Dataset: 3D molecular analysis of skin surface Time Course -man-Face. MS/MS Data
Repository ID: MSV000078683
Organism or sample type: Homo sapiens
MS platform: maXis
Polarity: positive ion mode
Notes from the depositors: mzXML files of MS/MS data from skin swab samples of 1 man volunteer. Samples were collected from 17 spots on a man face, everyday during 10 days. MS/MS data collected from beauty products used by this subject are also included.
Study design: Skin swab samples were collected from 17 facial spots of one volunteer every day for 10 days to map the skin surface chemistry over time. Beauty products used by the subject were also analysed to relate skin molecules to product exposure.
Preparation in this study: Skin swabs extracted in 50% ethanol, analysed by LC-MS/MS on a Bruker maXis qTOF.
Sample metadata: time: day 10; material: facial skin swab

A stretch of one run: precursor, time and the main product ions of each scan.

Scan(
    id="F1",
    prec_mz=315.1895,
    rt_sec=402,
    peakList={
    107.0855: 106,
    135.1126: 103,
    138.1369: 103,
    157.0178: 169,
    167.0363: 148,
    191.1736: 94,
    207.2126: 136,
    245.1467: 121,
    259.1575: 106,
    265.1448: 121,
    271.1677: 257,
    272.1058: 124,
    272.1649: 112,
    277.2151: 94,
    302.2033: 88,
    313.0242: 136,
    313.2087: 202,
    315.1907: 1000
}
)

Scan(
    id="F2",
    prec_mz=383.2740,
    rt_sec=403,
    peakList={
    125.1317: 81,
    129.0492: 73,
    180.1481: 71,
    267.1937: 69,
    271.1651: 139,
    271.2267: 66,
    272.1847: 73,
    289.1767: 68,
    298.2754: 66,
    314.1838: 81,
    315.1914: 193,
    319.2248: 68,
    320.1172: 81,
    355.3241: 69,
    381.2562: 129,
    381.3094: 92,
    381.3635: 92,
    383.2748: 1000
}
)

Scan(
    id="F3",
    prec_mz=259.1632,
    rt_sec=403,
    peakList={
    96.0884: 344,
    99.0610: 445,
    111.1163: 277,
    124.1237: 471,
    152.1480: 378,
    198.1880: 286,
    205.1949: 336,
    208.8834: 521,
    215.2018: 361,
    216.2034: 361,
    217.1473: 353,
    217.2046: 361,
    221.1721: 529,
    235.2140: 319,
    241.1977: 252,
    257.1417: 336,
    257.2451: 353,
    259.1618: 1000
}
)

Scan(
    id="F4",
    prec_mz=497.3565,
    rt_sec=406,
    peakList={
    107.0896: 89,
    122.0935: 89,
    226.9525: 132,
    255.2241: 81,
    271.1648: 1000,
    272.1674: 323,
    272.2044: 112,
    324.2182: 120,
    403.2199: 102,
    411.3011: 85,
    455.3654: 83,
    493.7679: 108,
    494.2456: 100,
    494.3011: 197,
    494.5466: 91,
    494.9627: 83,
    495.3328: 148,
    497.3538: 187
}
)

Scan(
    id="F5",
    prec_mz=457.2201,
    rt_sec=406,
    peakList={
    121.1015: 142,
    146.0796: 218,
    148.0128: 142,
    173.1674: 163,
    199.0744: 128,
    210.2000: 145,
    221.1188: 111,
    247.2410: 180,
    255.2315: 107,
    289.2122: 180,
    343.2246: 242,
    349.0492: 138,
    386.1631: 131,
    421.3315: 128,
    454.2745: 125,
    455.2482: 201,
    455.3094: 142,
    457.2207: 1000
}
)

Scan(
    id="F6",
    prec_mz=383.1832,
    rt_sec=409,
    peakList={
    142.9379: 44,
    182.0497: 68,
    183.0069: 40,
    271.1640: 40,
    299.1523: 46,
    313.1403: 54,
    315.1849: 53,
    315.2047: 40,
    317.1575: 46,
    328.3524: 40,
    341.2031: 40,
    341.3170: 45,
    360.2858: 48,
    365.2022: 46,
    381.2682: 76,
    381.3138: 46,
    381.3438: 46,
    383.1830: 1000
}
)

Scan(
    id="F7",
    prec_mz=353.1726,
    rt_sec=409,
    peakList={
    91.0277: 141,
    259.2631: 100,
    260.1580: 117,
    266.1470: 98,
    283.0980: 112,
    295.2291: 98,
    305.2623: 205,
    305.2842: 98,
    309.3341: 98,
    313.1896: 115,
    320.2915: 98,
    330.1545: 103,
    332.3098: 103,
    341.1884: 110,
    350.2250: 107,
    351.2052: 172,
    351.2605: 286,
    353.1749: 1000
}
)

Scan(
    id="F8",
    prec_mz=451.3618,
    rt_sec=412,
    peakList={
    117.0899: 198,
    133.0870: 236,
    169.1886: 202,
    177.1147: 209,
    195.1263: 186,
    202.1641: 163,
    213.2321: 163,
    257.2462: 248,
    265.1658: 174,
    271.1514: 163,
    283.1742: 395,
    339.2552: 326,
    371.2943: 167,
    383.1763: 244,
    383.1898: 302,
    385.1430: 244,
    386.1710: 174,
    451.3598: 1000
}
)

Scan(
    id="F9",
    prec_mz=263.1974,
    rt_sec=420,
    peakList={
    111.0365: 199,
    131.0829: 234,
    223.1834: 234,
    224.9023: 80,
    247.2127: 186,
    257.9381: 181,
    261.1383: 243,
    263.1984: 1000
}
)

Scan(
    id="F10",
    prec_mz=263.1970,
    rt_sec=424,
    peakList={
    114.0305: 132,
    161.9771: 287,
    202.2265: 44,
    205.1922: 235,
    221.1781: 287,
    222.1827: 257,
    225.9724: 294,
    261.1062: 250,
    261.1461: 177,
    263.1992: 1000
}
)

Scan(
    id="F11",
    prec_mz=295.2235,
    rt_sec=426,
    peakList={
    95.0825: 201,
    128.0564: 206,
    143.1359: 238,
    154.0863: 168,
    157.0853: 243,
    205.2011: 168,
    215.1869: 150,
    221.8624: 187,
    226.9668: 248,
    233.1887: 135,
    237.2178: 140,
    245.1114: 187,
    251.1945: 332,
    257.1802: 229,
    279.1673: 168,
    293.1316: 299,
    293.2070: 210,
    295.2231: 1000
}
)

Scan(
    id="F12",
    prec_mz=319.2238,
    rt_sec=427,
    peakList={
    137.0699: 32,
    142.9501: 34,
    181.9021: 62,
    182.9424: 40,
    205.1865: 49,
    212.0247: 33,
    214.1660: 37,
    234.2442: 34,
    259.2087: 36,
    269.7896: 37,
    273.1884: 43,
    273.2196: 46,
    289.2257: 57,
    314.7767: 43,
    314.9144: 57,
    316.9982: 60,
    317.2013: 288,
    319.2235: 1000
}
)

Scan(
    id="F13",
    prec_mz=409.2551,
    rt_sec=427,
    peakList={
    108.9991: 116,
    115.9662: 162,
    158.9891: 130,
    186.0784: 166,
    187.0925: 137,
    242.1630: 144,
    273.1829: 144,
    292.9064: 155,
    294.2091: 159,
    309.2327: 123,
    318.2148: 162,
    326.2620: 141,
    335.9990: 155,
    342.1523: 148,
    371.1638: 209,
    407.2348: 141,
    407.2745: 141,
    409.2548: 1000
}
)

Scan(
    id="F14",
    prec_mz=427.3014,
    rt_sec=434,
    peakList={
    113.0614: 111,
    151.0944: 70,
    166.1965: 66,
    193.1217: 83,
    261.1740: 72,
    271.2501: 59,
    292.1139: 59,
    347.3154: 79,
    362.9208: 81,
    367.1683: 83,
    368.1758: 70,
    368.2102: 65,
    369.3645: 59,
    424.7462: 63,
    424.7996: 61,
    425.2748: 94,
    425.3781: 81,
    427.3031: 1000
}
)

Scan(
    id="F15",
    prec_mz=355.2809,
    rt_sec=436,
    peakList={
    118.0871: 53,
    121.1016: 50,
    131.0876: 56,
    240.2344: 52,
    245.2298: 56,
    263.2261: 61,
    267.1711: 62,
    268.1675: 60,
    295.2720: 65,
    315.2786: 50,
    321.2971: 48,
    325.8618: 70,
    331.2769: 56,
    332.3029: 61,
    338.3895: 52,
    348.4286: 61,
    353.2654: 143,
    355.2802: 1000
}
)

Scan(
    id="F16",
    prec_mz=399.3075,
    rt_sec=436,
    peakList={
    116.0649: 120,
    156.0790: 141,
    163.7958: 105,
    168.0902: 117,
    182.8860: 153,
    229.2151: 114,
    240.7962: 111,
    251.0833: 147,
    305.2142: 123,
    306.7530: 168,
    332.9926: 192,
    379.3220: 126,
    381.4414: 156,
    383.1420: 102,
    395.8168: 162,
    397.2014: 729,
    397.2737: 231,
    399.3093: 1000
}
)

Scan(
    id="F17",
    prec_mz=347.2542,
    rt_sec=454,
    peakList={
    123.1337: 53,
    155.1801: 61,
    169.2023: 65,
    215.1867: 49,
    225.2577: 70,
    246.1562: 49,
    246.7811: 55,
    252.8112: 51,
    264.1443: 56,
    267.9197: 51,
    308.2396: 60,
    317.2428: 56,
    327.2811: 105,
    328.2480: 60,
    329.2440: 55,
    333.2612: 53,
    345.2851: 54,
    347.2573: 1000
}
)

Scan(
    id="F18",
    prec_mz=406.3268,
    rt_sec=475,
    peakList={
    128.9610: 54,
    133.0821: 51,
    195.1233: 64,
    267.1188: 69,
    278.1238: 57,
    281.2659: 55,
    321.2122: 74,
    327.8369: 79,
    339.2098: 59,
    339.2865: 62,
    351.7576: 52,
    360.2708: 78,
    360.3251: 154,
    361.3209: 61,
    381.2001: 54,
    401.1323: 58,
    404.3756: 54,
    406.3276: 1000
}
)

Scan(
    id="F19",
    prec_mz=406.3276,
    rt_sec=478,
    peakList={
    204.8244: 121,
    217.2294: 96,
    221.1810: 121,
    231.1778: 96,
    250.1789: 118,
    255.0535: 121,
    304.8109: 91,
    317.2535: 85,
    337.6904: 135,
    339.2406: 113,
    358.2892: 91,
    358.7728: 135,
    361.3224: 99,
    365.2406: 110,
    383.0133: 80,
    396.2563: 88,
    404.2798: 83,
    406.3274: 1000
}
)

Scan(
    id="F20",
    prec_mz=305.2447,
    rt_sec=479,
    peakList={
    100.0738: 166,
    201.1692: 73,
    235.1224: 45,
    303.1521: 80,
    305.2437: 1000
}
)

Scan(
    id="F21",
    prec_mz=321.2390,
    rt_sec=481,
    peakList={
    96.9370: 65,
    101.0098: 80,
    139.1176: 81,
    141.0669: 93,
    158.9064: 66,
    185.1511: 48,
    191.1791: 57,
    195.1791: 54,
    212.9764: 68,
    213.1880: 65,
    227.2095: 65,
    247.2441: 56,
    265.2557: 77,
    283.2599: 69,
    291.1210: 71,
    299.8896: 63,
    319.2240: 68,
    321.2390: 1000
}
)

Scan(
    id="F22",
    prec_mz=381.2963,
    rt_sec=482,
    peakList={
    93.0728: 86,
    96.0787: 89,
    156.9854: 64,
    166.9926: 80,
    194.1183: 62,
    260.1517: 70,
    288.2450: 91,
    288.9415: 68,
    313.2215: 57,
    315.2232: 234,
    319.8430: 62,
    346.3215: 57,
    357.2588: 80,
    357.6539: 55,
    379.2443: 86,
    379.2778: 68,
    379.3140: 70,
    381.2981: 1000
}
)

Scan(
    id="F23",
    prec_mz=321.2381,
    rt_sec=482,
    peakList={
    151.9320: 311,
    155.0810: 264,
    155.1082: 212,
    199.1699: 233,
    277.2085: 223,
    278.2185: 275,
    283.2510: 233,
    317.9557: 145,
    319.1102: 171,
    319.2133: 171,
    321.2371: 1000
}
)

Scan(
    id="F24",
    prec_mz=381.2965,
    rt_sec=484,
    peakList={
    156.0912: 233,
    199.0686: 175,
    217.1001: 233,
    251.0229: 87,
    313.9330: 83,
    315.2256: 917,
    315.7978: 68,
    316.2262: 248,
    316.3922: 73,
    317.0085: 83,
    324.9745: 160,
    338.3450: 228,
    340.2000: 219,
    352.8556: 141,
    364.2025: 262,
    375.7057: 78,
    379.2749: 49,
    381.3004: 1000
}
)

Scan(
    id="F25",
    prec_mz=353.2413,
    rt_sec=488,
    peakList={
    93.0672: 73,
    99.0789: 58,
    179.1454: 66,
    226.9442: 61,
    240.2285: 57,
    284.3155: 58,
    296.2923: 65,
    311.3333: 60,
    314.2831: 57,
    315.2246: 103,
    331.3029: 105,
    332.3068: 48,
    338.3129: 51,
    346.9149: 51,
    350.2667: 49,
    351.2117: 53,
    351.2801: 101,
    353.2433: 1000
}
)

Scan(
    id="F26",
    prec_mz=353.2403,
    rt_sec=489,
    peakList={
    107.1051: 521,
    143.1722: 648,
    158.9993: 747,
    220.1535: 648,
    223.2596: 620,
    259.1700: 507,
    262.2618: 564,
    265.3085: 620,
    291.3552: 507,
    295.3508: 606,
    296.3369: 564,
    300.6700: 606,
    308.3357: 705,
    313.3534: 930,
    315.2916: 521,
    331.3703: 1000,
    351.2421: 564,
    351.3583: 577
}
)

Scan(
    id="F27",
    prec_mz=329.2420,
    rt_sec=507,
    peakList={
    84.9350: 210,
    121.1079: 448,
    184.8612: 210,
    210.9102: 287,
    244.9831: 231,
    261.9683: 77,
    263.1325: 217,
    268.2648: 364,
    285.2753: 427,
    286.2859: 287,
    287.2857: 140,
    295.2680: 203,
    327.2495: 119,
    329.2426: 1000
}
)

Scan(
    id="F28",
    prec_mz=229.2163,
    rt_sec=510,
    peakList={
    158.9636: 1000,
    173.1569: 357,
    184.8861: 416,
    190.9067: 297,
    209.1970: 257,
    210.1135: 416
}
)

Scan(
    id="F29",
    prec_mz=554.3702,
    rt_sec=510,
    peakList={
    229.1999: 136,
    302.6706: 140,
    314.7556: 166,
    352.8971: 163,
    402.3970: 140,
    427.3130: 113,
    506.4303: 128,
    524.3630: 252,
    524.8622: 134,
    525.3526: 131,
    543.8791: 160,
    546.8351: 134,
    547.2774: 107,
    550.8455: 166,
    551.8290: 122,
    552.3641: 122,
    552.8462: 136,
    554.3682: 1000
}
)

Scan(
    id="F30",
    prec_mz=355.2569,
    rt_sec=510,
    peakList={
    147.0844: 56,
    223.8648: 105,
    254.8978: 65,
    287.1512: 72,
    294.2877: 103,
    295.2888: 79,
    300.8831: 82,
    310.2836: 30,
    311.2976: 84,
    313.3130: 70,
    314.3056: 129,
    317.2038: 70,
    327.2874: 63,
    330.8820: 103,
    331.3057: 98,
    332.3115: 124,
    347.0255: 89,
    355.2572: 1000
}
)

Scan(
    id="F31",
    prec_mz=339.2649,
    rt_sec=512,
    peakList={
    131.0556: 96,
    198.8385: 74,
    268.2552: 135,
    271.1545: 144,
    273.1804: 148,
    277.1057: 179,
    281.2893: 162,
    296.2952: 192,
    320.1598: 140,
    320.3129: 157,
    321.3134: 175,
    334.7888: 192,
    336.1996: 188,
    337.1930: 127,
    337.2771: 144,
    339.2661: 1000
}
)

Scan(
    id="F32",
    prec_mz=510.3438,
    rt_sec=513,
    peakList={
    185.1293: 51,
    214.1541: 75,
    226.9545: 48,
    231.2019: 76,
    232.9969: 48,
    242.9285: 47,
    301.7155: 75,
    372.3687: 48,
    387.2744: 53,
    443.3203: 65,
    444.3434: 59,
    481.2655: 53,
    483.1623: 57,
    499.3558: 83,
    499.8629: 46,
    500.3704: 66,
    507.8777: 53,
    510.3448: 1000
}
)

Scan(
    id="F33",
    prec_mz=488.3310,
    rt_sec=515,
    peakList={
    161.1292: 36,
    216.9300: 82,
    226.9572: 90,
    254.1512: 101,
    277.1418: 36,
    282.8868: 84,
    354.8960: 66,
    420.8897: 77,
    441.4194: 52,
    451.3346: 141,
    453.3622: 94,
    477.3478: 66,
    484.2868: 49,
    485.3167: 45,
    485.8254: 66,
    485.9307: 34,
    486.0229: 37,
    488.3323: 1000
}
)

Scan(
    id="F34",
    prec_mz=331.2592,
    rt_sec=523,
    peakList={
    206.9292: 122,
    225.0966: 160,
    227.1947: 137,
    245.0429: 141,
    263.1298: 134,
    274.1817: 195,
    289.1278: 172,
    293.2407: 328,
    329.1922: 160,
    331.2592: 1000
}
)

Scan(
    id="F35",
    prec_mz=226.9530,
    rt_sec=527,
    peakList={
    158.9629: 1000,
    161.9692: 188,
    170.0931: 193,
    206.0223: 210,
    212.1376: 227
}
)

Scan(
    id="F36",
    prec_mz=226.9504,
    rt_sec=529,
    peakList={
    158.9632: 1000,
    161.0410: 293,
    198.1320: 336,
    212.1291: 345,
    226.9519: 328
}
)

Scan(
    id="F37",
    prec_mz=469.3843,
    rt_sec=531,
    peakList={
    90.9766: 39,
    133.9839: 57,
    188.9596: 38,
    268.9560: 43,
    277.8589: 43,
    279.2973: 51,
    300.3626: 29,
    308.8345: 29,
    323.0266: 67,
    325.1154: 49,
    348.2954: 41,
    367.8667: 29,
    398.2484: 41,
    450.4191: 37,
    451.4334: 47,
    463.5016: 42,
    466.3593: 33,
    469.3879: 1000
}
)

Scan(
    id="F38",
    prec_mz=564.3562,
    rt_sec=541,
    peakList={
    164.9312: 219,
    184.8832: 186,
    226.9466: 567,
    284.2783: 209,
    294.9423: 191,
    310.2978: 191,
    320.0283: 195,
    349.3171: 209,
    362.9305: 800,
    413.2613: 195,
    430.9171: 405,
    432.8938: 237,
    537.9729: 251,
    539.9875: 242,
    561.7972: 191,
    562.4457: 209,
    562.4961: 191,
    564.3581: 1000
}
)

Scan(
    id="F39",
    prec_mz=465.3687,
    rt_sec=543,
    peakList={
    109.0468: 70,
    126.9639: 60,
    226.9513: 171,
    227.9569: 87,
    332.9957: 62,
    356.0031: 54,
    370.2744: 68,
    378.4033: 58,
    394.2260: 95,
    395.2066: 80,
    417.2027: 62,
    419.9880: 70,
    430.9077: 56,
    449.0587: 76,
    460.0658: 58,
    463.3073: 56,
    463.3416: 99,
    465.3694: 1000
}
)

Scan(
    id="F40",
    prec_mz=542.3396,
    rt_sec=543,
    peakList={
    178.9984: 831,
    227.2033: 475,
    250.2415: 848,
    253.2668: 543,
    265.2612: 424,
    269.9561: 559,
    317.0865: 780,
    336.9380: 644,
    339.0410: 576,
    350.8285: 661,
    399.3004: 610,
    403.2315: 525,
    421.2860: 593,
    510.2845: 763,
    521.4544: 1000,
    521.5262: 661,
    539.5427: 543,
    540.2549: 509
}
)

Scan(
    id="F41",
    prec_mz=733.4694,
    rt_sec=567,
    peakList={
    217.9341: 120,
    226.9563: 258,
    283.1084: 101,
    298.9738: 101,
    430.9173: 224,
    431.9171: 143,
    451.3864: 107,
    702.8729: 124,
    703.3690: 101,
    707.1058: 109,
    712.1451: 120,
    729.5034: 101,
    730.4612: 115,
    730.5306: 132,
    731.1348: 109,
    731.5493: 189,
    731.8007: 109,
    733.4689: 1000
}
)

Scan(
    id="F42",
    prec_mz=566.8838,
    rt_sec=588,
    peakList={
    158.9637: 172,
    209.1162: 107,
    226.9501: 574,
    259.0169: 88,
    281.3064: 152,
    290.9040: 98,
    294.9415: 311,
    362.9267: 1000,
    363.9438: 100,
    430.9113: 830,
    498.7297: 93,
    498.9183: 104,
    520.2927: 120,
    533.3393: 107,
    547.3386: 107,
    563.4817: 88,
    564.0222: 125,
    564.4679: 86
}
)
